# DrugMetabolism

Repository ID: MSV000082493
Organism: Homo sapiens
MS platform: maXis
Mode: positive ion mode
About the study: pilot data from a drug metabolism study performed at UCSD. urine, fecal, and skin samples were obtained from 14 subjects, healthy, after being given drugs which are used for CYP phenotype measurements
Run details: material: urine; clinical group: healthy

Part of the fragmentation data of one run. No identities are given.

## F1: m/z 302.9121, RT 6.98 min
1. 280.8980(100)
2. 301.1646(56)
3. 298.9106(45)
4. 252.9040(43)
5. 234.8982(40)
6. 244.8952(35)
7. 262.8796(32)
8. 216.8907(30)
9. 250.8942(27)
10. 233.9037(26)
11. 262.9162(24)
12. 232.8818(24)
13. 217.9646(21)
14. 255.9194(21)

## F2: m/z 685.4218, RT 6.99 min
1. 625.3848(100)
2. 569.3158(51)
3. 626.3790(44)
4. 513.2593(23)
5. 458.1956(13)
6. 514.2759(13)
7. 337.1030(11)
8. 457.1854(11)
9. 328.8539(11)
10. 570.3161(11)
11. 601.6752(11)
12. 343.2118(10)
13. 377.1215(10)
14. 647.3776(10)

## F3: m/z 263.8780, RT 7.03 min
1. 262.1339(100)
2. 245.8733(14)
3. 254.9024(14)
4. 228.9123(9)
5. 253.8972(9)
6. 192.8752(9)
7. 204.8646(9)
8. 250.8874(9)
9. 252.9059(9)
10. 118.9597(8)
11. 219.0054(7)
12. 221.8790(7)
13. 222.1362(7)
14. 217.8779(7)

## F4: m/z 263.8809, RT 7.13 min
1. 262.1314(100)
2. 261.8923(12)
3. 253.9086(11)
4. 194.8590(11)
5. 245.8815(11)
6. 263.8813(10)
7. 234.8956(10)
8. 240.9854(9)
9. 220.8983(8)
10. 252.9034(8)
11. 203.0104(7)
12. 217.8495(7)
13. 233.8731(7)
14. 218.9005(7)

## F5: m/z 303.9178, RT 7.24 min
1. 280.8957(100)
2. 262.8891(37)
3. 244.8965(36)
4. 281.8968(36)
5. 252.9046(34)
6. 298.9152(25)
7. 279.9048(23)
8. 233.9051(23)
9. 282.8949(22)
10. 236.8854(18)
11. 270.9150(18)
12. 276.8514(16)
13. 234.8944(16)
14. 245.8746(16)

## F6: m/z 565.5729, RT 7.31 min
1. 282.2806(100)
2. 310.3085(62)
3. 299.3055(32)
4. 327.3413(30)
5. 283.2816(25)
6. 309.3316(21)
7. 311.3177(15)
8. 281.2822(15)
9. 300.3049(13)
10. 255.0779(10)
11. 546.3237(10)
12. 310.2290(9)
13. 254.9983(8)
14. 281.7147(8)

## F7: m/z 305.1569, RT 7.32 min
1. 305.1577(100)
2. 280.9009(11)
3. 282.9005(8)
4. 210.9106(5)
5. 211.8883(5)
6. 236.9059(5)
7. 81.0274(5)
8. 148.0543(4)
9. 164.0308(4)
10. 221.9102(4)
11. 225.8935(4)
12. 74.9338(3)
13. 209.9092(3)
14. 300.9130(3)

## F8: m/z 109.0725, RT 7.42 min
1. 109.0708(100)
2. 87.9980(8)
3. 96.0046(8)

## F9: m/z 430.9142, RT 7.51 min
1. 226.9512(100)
2. 158.9590(31)
3. 90.9698(22)
4. 280.0210(8)
5. 364.0259(8)
6. 325.8789(7)
7. 389.8268(7)
8. 362.9281(6)
9. 389.1628(5)
10. 429.2397(5)

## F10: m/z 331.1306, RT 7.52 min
1. 331.1335(100)
2. 329.1147(89)
3. 299.0663(51)
4. 314.0906(46)
5. 315.0960(21)
6. 271.0733(19)
7. 288.0892(14)
8. 282.8792(13)
9. 272.1494(11)
10. 284.8752(10)
11. 226.8651(9)
12. 208.8758(8)
13. 180.0507(8)
14. 246.8546(8)
